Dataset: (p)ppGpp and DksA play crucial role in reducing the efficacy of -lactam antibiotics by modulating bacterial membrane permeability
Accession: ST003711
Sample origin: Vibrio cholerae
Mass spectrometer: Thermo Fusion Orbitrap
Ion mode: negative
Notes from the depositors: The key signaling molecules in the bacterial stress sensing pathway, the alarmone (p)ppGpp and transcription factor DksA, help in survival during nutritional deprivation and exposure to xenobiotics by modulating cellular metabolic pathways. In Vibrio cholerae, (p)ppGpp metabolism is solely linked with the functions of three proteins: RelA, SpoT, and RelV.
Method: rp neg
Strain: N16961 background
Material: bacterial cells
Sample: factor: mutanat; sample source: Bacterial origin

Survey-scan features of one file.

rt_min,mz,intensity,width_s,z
9.21,443.032,9.5e3,11,-
9.24,290.987,2.7e4,57,-
9.24,430.996,2.6e4,39,-
9.24,445.011,2.2e4,71,-
9.24,308.916,2.0e4,84,-
9.24,345.015,2.0e4,29,-
9.24,545.024,1.9e4,78,-
9.24,330.982,1.5e4,34,-
9.24,178.994,1.5e4,11,-
9.24,511.040,1.5e4,23,-
9.24,463.038,1.4e4,39,-
9.24,559.040,1.0e4,9,-
9.27,317.003,3.2e4,50,-
9.27,436.987,3.2e4,41,-
9.27,453.018,2.5e4,66,-
9.27,463.002,2.3e4,70,-
9.27,431.032,2.2e4,50,-
9.27,561.036,2.1e4,48,-
9.27,369.015,1.9e4,27,-
9.27,509.023,1.8e4,62,-
9.27,465.054,1.5e4,36,-
9.27,489.018,1.2e4,18,-
9.27,461.043,1.2e4,23,-
9.27,525.036,1.1e4,12,-
9.27,363.025,1.1e4,16,-
9.27,528.995,1.1e4,11,-
9.30,325.148,2.9e4,9,-
9.30,393.016,2.9e4,41,-
9.30,497.024,2.9e4,57,-
9.30,363.005,2.4e4,34,-
9.30,312.992,2.2e4,23,-
9.30,359.013,1.9e4,34,-
9.30,349.009,1.8e4,43,-
9.30,541.030,1.6e4,39,-
9.30,411.026,1.6e4,45,-
9.30,391.020,1.5e4,23,-
9.30,557.025,1.2e4,25,-
9.30,484.988,1.2e4,21,-
9.33,533.042,3.0e4,45,-
9.33,429.017,2.2e4,53,-
9.33,485.024,2.2e4,55,-
9.33,381.015,2.0e4,41,-
9.33,403.021,2.0e4,64,-
9.33,310.993,2.0e4,23,-
9.33,486.984,1.8e4,53,-
9.33,543.046,1.4e4,27,-
9.33,308.978,1.3e4,9,-
9.33,336.989,1.3e4,14,-
9.33,101.934,1.2e4,71,-
9.33,413.042,1.2e4,39,-
9.33,416.981,1.1e4,27,-
9.36,547.021,3.4e4,52,-
9.36,420.992,3.4e4,55,-
9.36,411.007,3.3e4,46,-
9.36,397.010,3.0e4,48,-
9.36,439.001,2.8e4,59,-
9.36,394.995,2.8e4,39,-
9.36,357.015,2.7e4,37,-
9.36,377.004,2.6e4,48,-
9.36,503.014,2.5e4,61,-
9.36,367.000,2.5e4,39,-
9.36,409.010,2.4e4,36,-
9.36,443.013,2.3e4,45,-
9.36,529.030,2.3e4,57,-
9.36,588.898,2.2e4,94,-
9.36,425.023,2.0e4,41,-
9.36,515.051,1.9e4,43,-
9.36,448.987,1.9e4,45,-
9.36,424.986,1.9e4,59,-
9.36,457.029,1.6e4,34,-
9.36,187.942,1.4e4,11,-
9.36,286.976,1.2e4,9,-
9.39,321.211,3.4e4,25,-
9.39,356.996,3.1e4,32,-
9.39,392.980,2.4e4,29,-
9.39,454.978,1.4e4,25,-
9.39,298.976,1.3e4,9,-
9.39,99.926,1.2e4,89,-
9.42,362.988,2.4e4,43,-
9.42,332.979,2.1e4,7,-
9.42,406.976,1.8e4,46,-
9.44,344.979,2.3e4,11,-
9.47,364.985,2.4e4,23,-
9.47,331.002,2.2e4,75,-
9.50,380.996,3.5e4,23,-
9.50,480.310,2.1e4,16,-
9.50,170.944,1.3e4,126,-
9.53,597.018,3.5e4,48,-
9.53,447.007,3.3e4,46,-
9.53,399.006,3.3e4,41,-
9.53,565.048,3.1e4,46,-
9.53,400.985,2.9e4,48,-
9.53,475.020,2.6e4,48,-
9.53,339.164,2.2e4,9,-
9.53,480.992,2.2e4,75,-
9.53,645.018,1.8e4,66,-
9.53,643.040,1.6e4,34,-
9.53,467.033,1.6e4,41,-
9.53,495.045,1.5e4,37,-
9.53,441.016,1.5e4,32,-
